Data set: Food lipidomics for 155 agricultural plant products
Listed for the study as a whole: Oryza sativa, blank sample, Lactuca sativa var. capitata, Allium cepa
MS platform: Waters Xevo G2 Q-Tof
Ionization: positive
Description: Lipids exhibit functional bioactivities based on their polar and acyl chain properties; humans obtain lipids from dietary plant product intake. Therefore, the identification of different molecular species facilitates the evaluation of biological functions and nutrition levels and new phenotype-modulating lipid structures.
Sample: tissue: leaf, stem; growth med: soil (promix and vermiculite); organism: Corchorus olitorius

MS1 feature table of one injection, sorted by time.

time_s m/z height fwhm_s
701 207.1598 6.1e2 1
701 942.8921 5.6e2 2
702 139.1241 7.5e2 3
702 717.4340 3.5e2 1
702 183.1517 7.4e2 6
702 279.1583 3.7e2 2
703 151.1267 4.6e2 2
703 697.4745 3.9e2 1
703 419.3142 3.6e2 2
703 875.5347 3.4e2 2
703 188.9580 8.5e2 9
703 1114.9974 5.4e2 3
703 715.5097 4.3e2 2
703 241.2022 4.2e2 2
704 170.1299 1.4e3 2
704 893.5396 6.8e2 3
704 156.1062 3.6e2 2
704 151.1220 4.7e2 7
704 1065.9964 7.4e2 2
704 872.5750 6.1e2 4
704 1113.8596 6.4e2 1
705 190.9599 1.2e3 8
705 688.4895 8.1e2 3
705 427.3647 6.2e2 2
705 142.1240 4.1e2 3
705 155.1179 3.9e2 3
705 714.5031 8.5e2 6
705 155.1209 4.7e2 7
705 718.5311 4.2e2 14
705 893.5313 3.8e2 2
705 392.2829 4.4e2 6
705 695.4573 6.3e2 5
705 427.3738 4.1e2 5
706 1114.8366 7.0e2 7
706 1051.0110 6.3e2 2
706 1154.0290 4.9e2 3
706 199.1673 4.5e2 3
706 129.1043 3.7e2 5
706 690.5068 1.2e3 12
706 984.9468 3.8e2 1
706 170.1324 1.1e3 2
706 151.1267 6.2e2 4
706 758.5651 5.1e2 4
707 1115.0073 1.1e3 5
707 716.5158 6.6e2 2
707 170.1565 3.4e2 4
707 279.1594 4.8e2 3
707 1111.8193 1.2e3 4
707 1051.9698 5.0e2 3
707 536.4367 4.4e2 4
708 1155.0318 6.6e2 6
708 1154.0489 5.9e2 4
708 1053.0068 3.4e2 5
709 1113.8275 1.2e3 4
709 149.9314 1.1e3 10
709 1112.8487 8.3e2 7
709 712.4899 7.2e2 9
709 757.5497 4.6e2 5
709 1094.0280 3.5e2 2
709 427.3800 4.1e2 4
709 697.4696 3.6e2 2
710 871.5690 1.3e3 15
710 1050.9947 1.2e3 2
710 1067.0268 5.6e2 4
710 1027.9314 5.0e2 4
710 1093.0011 5.0e2 6
710 128.1075 1.1e3 7
710 112.1135 4.3e2 3
710 872.5909 3.8e2 2
710 749.6920 4.4e2 2
711 1114.0022 6.9e2 1
711 716.5152 5.5e2 2
711 301.2170 4.5e2 3
711 183.1492 9.1e2 9
711 125.1085 7.8e2 3
711 151.1230 5.3e2 4
711 170.1304 1.1e3 2
711 872.5763 6.5e2 3
711 1090.0056 4.8e2 4
711 207.1590 4.8e2 8
711 893.5253 4.1e2 2
711 536.4459 3.8e2 2
712 714.5091 9.0e2 5
712 904.9088 6.2e2 1
712 1114.0170 5.1e2 1
712 427.3807 4.8e2 2
712 156.1381 4.9e2 3
712 692.5227 4.6e2 3
712 1114.8510 4.1e2 3
712 1051.9954 4.6e2 2
713 716.5255 5.8e2 4
713 170.1569 4.1e2 1
713 688.4832 6.3e2 3
713 171.1463 4.9e2 6
713 692.5168 4.7e2 1
713 894.5416 4.7e2 2
713 392.2862 4.1e2 5
713 450.3623 3.5e2 3
713 142.1171 3.4e2 1
713 1051.0303 3.4e2 2
714 167.0354 3.8e2 3
714 1092.0336 3.8e2 2
714 147.9314 1.1e3 26
714 1048.9706 1.4e3 2
714 142.1219 3.6e2 2
714 968.9304 8.1e2 2
714 1091.0295 3.5e2 2
715 151.1233 6.8e2 2
715 1050.0046 6.4e2 2
715 1090.9952 4.5e2 2
715 690.5214 8.8e2 1
715 691.4972 5.1e2 2
715 893.5373 3.8e2 5
715 872.5731 3.7e2 2
715 697.4758 4.5e2 2
716 217.1042 3.6e2 2
716 695.4810 3.6e2 4
716 969.9473 3.7e2 3
716 118.0877 3.6e2 2
716 872.5958 3.4e2 2
716 170.1274 1.2e3 8
716 149.0238 1.1e3 2
716 129.1024 8.6e2 2
716 171.1495 5.9e2 4
717 427.3797 4.5e2 3
717 714.5058 1.1e3 6
717 690.4962 9.1e2 3
717 716.5127 6.0e2 2
717 758.5608 3.9e2 2
717 129.1053 3.5e2 2
717 301.2157 5.8e2 9
718 1064.9815 4.6e2 2
718 1048.9890 3.9e2 2
718 893.5539 6.3e2 4
718 392.2853 5.8e2 2
718 691.5084 5.5e2 3
719 872.5698 4.8e2 3
719 219.1737 4.0e2 2
719 184.1486 5.0e2 1
719 199.1761 3.4e2 3
719 1049.9679 5.7e2 4
720 871.5765 9.3e2 3
720 758.5636 4.4e2 2
720 893.5409 5.6e2 6
720 427.3723 5.5e2 2
720 155.1166 5.3e2 8
720 427.3821 5.2e2 3
720 695.4666 4.2e2 1
721 125.1071 6.5e2 2
721 450.3545 4.4e2 2
721 715.5167 4.0e2 2
721 279.0903 3.9e2 1
721 712.4898 3.9e2 4
721 710.4747 3.5e2 2
721 170.1281 1.4e3 4
721 716.5074 5.0e2 2
721 155.1134 7.2e2 2
721 171.1497 4.1e2 3
721 129.1024 4.0e2 3
722 1063.0021 8.7e2 3
722 128.1051 7.3e2 2
722 871.5642 7.0e2 3
722 241.1999 3.9e2 3
722 156.1358 3.4e2 2
723 190.9571 7.9e2 7
723 695.4598 4.0e2 3
723 199.1684 5.4e2 2
723 1105.0130 4.7e2 3
723 716.5329 5.3e2 2
724 1064.0079 9.9e2 2
724 688.4908 1.3e3 2
724 183.1495 9.9e2 7
724 758.5713 4.3e2 2
724 391.2768 1.2e3 2
724 690.5087 1.0e3 8
724 716.5188 8.4e2 6
725 1063.9873 7.0e2 3
725 142.1218 5.7e2 7
725 207.1570 4.1e2 3
725 450.3673 4.4e2 3
725 691.4974 4.0e2 2
725 719.4630 3.6e2 3
726 155.1106 5.4e2 3
726 718.5458 3.5e2 3
726 689.4905 3.4e2 9
726 167.0363 3.4e2 2
727 1062.9561 5.5e2 2
727 713.4922 3.6e2 3
727 690.5046 1.4e3 17
727 714.5011 6.8e2 1
727 1064.0034 6.4e2 2
727 893.5278 4.3e2 2
727 695.4735 4.1e2 4
728 871.5829 7.0e2 2
728 714.5176 6.9e2 3
728 139.1202 6.3e2 5
728 190.9598 8.8e2 5
728 871.5671 7.6e2 3
728 128.1079 1.0e3 27
728 139.1241 6.2e2 7
